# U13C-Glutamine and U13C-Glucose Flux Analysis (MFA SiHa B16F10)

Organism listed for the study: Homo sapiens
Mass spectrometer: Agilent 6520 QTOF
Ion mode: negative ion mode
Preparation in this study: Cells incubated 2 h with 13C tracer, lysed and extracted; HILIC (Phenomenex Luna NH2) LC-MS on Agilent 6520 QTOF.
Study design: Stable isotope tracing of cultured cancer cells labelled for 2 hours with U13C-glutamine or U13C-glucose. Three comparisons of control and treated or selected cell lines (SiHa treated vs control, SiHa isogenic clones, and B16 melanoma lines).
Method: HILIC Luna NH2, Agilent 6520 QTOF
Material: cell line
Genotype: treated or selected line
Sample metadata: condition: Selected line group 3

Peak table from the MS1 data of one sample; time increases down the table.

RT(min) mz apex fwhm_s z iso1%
27.41 313.988 1.3e3 23 - -
27.41 515.178 1.1e3 10 - -
27.42 347.211 1.3e3 68 - -
27.44 297.154 1.8e3 24 - -
27.44 463.275 1.4e3 52 1 47
27.47 361.191 1.7e3 106 - -
27.49 444.135 1.3e3 11 - -
27.51 288.913 2.4e3 5 - -
27.52 347.102 1.4e3 11 - -
27.52 519.323 1.2e3 12 - -
27.56 177.039 2.0e3 47 - -
27.56 235.112 1.6e3 84 - -
27.56 277.123 1.1e3 108 - -
27.57 519.111 2.0e3 31 1 38
27.57 643.359 1.4e3 5 - -
27.59 477.838 1.2e3 8 - -
27.61 494.952 1.4e3 13 - -
27.61 256.961 1.2e3 22 - -
27.62 489.296 1.2e3 47 - -
27.64 477.288 1.1e3 23 - -
27.67 196.997 1.6e3 10 - -
27.71 603.067 2.4e3 25 - -
27.71 260.922 1.5e3 9 - -
27.71 643.368 1.3e3 16 - -
27.71 418.247 1.1e3 18 - -
27.72 413.826 2.4e3 38 - -
27.72 247.044 1.3e3 7 - -
27.72 209.070 1.2e3 40 - -
27.74 194.936 3.5e3 8 - -
27.74 255.236 1.8e3 10 - -
27.74 427.141 1.8e3 21 - -
27.74 233.046 1.7e3 11 - -
27.76 259.920 2.1e3 8 - -
27.76 311.114 1.8e3 34 - -
27.76 276.881 1.8e3 27 - -
27.76 520.849 1.3e3 17 - -
27.77 569.098 1.6e3 18 - -
27.79 409.231 2.0e3 9 - -
27.79 647.075 1.6e3 30 1 56
27.79 604.070 1.1e3 34 - -
27.81 546.101 1.2e3 14 - -
27.84 266.150 1.1e3 7 - -
27.86 270.936 1.8e3 40 - -
27.87 345.012 1.6e3 13 - -
27.87 150.937 1.2e3 42 - -
27.89 318.150 1.5e3 132 - -
27.91 195.034 2.5e3 156 - -
27.91 196.995 1.6e3 51 - -
27.91 247.047 1.6e3 9 - -
27.91 983.003 1.4e3 15 - -
27.91 638.782 1.3e3 108 - -
27.91 217.101 1.3e3 101 - -
27.92 447.269 1.7e3 26 - -
27.92 176.932 1.3e3 13 - -
27.94 192.904 2.3e3 257 - -
27.94 233.048 1.5e3 5 - -
27.96 364.890 1.5e3 121 - -
27.96 595.781 1.4e3 29 - -
27.96 494.957 1.2e3 17 - -
27.97 177.039 2.4e3 57 - -
27.97 577.819 1.7e3 127 - -
27.97 260.919 1.6e3 35 - -
27.97 475.297 1.3e3 12 - -
27.97 276.879 1.3e3 19 - -
27.99 413.852 2.2e3 12 - -
27.99 272.881 1.2e3 36 - -
28.01 442.865 1.3e3 9 - -
28.01 501.840 1.2e3 97 - -
28.02 259.922 2.1e3 105 - -
28.02 433.289 1.7e3 43 - -
28.04 205.160 1.6e3 19 - -
28.04 233.045 1.5e3 7 - -
28.04 537.807 1.2e3 45 - -
28.06 458.830 2.7e3 134 - -
28.06 494.949 1.3e3 8 - -
28.06 380.971 1.2e3 16 - -
28.07 656.792 1.4e3 91 - -
28.07 393.288 1.4e3 19 - -
28.11 552.818 3.1e3 110 1 44
28.11 480.178 3.0e3 27 - -
28.11 439.877 2.4e3 130 - -
28.11 270.881 2.3e3 104 - -
28.11 519.849 2.1e3 131 - -
28.11 477.840 1.9e3 131 - -
28.12 415.874 3.1e3 116 - -
28.12 339.897 2.3e3 138 - -
28.12 469.216 1.3e3 8 - -
28.14 520.848 1.5e3 117 - -
28.16 270.940 1.5e3 7 - -
28.16 514.947 1.3e3 116 - -
28.17 578.816 3.9e3 145 - -
28.17 441.873 1.8e3 156 - -
28.17 481.176 1.7e3 27 - -
28.17 261.126 1.4e3 20 - -
28.19 194.938 3.4e3 23 - -
28.19 515.152 1.7e3 28 - -
28.21 580.815 1.4e3 95 - -
28.22 579.816 1.7e3 127 - -
28.22 539.144 1.4e3 58 - -
28.22 473.293 1.3e3 8 - -
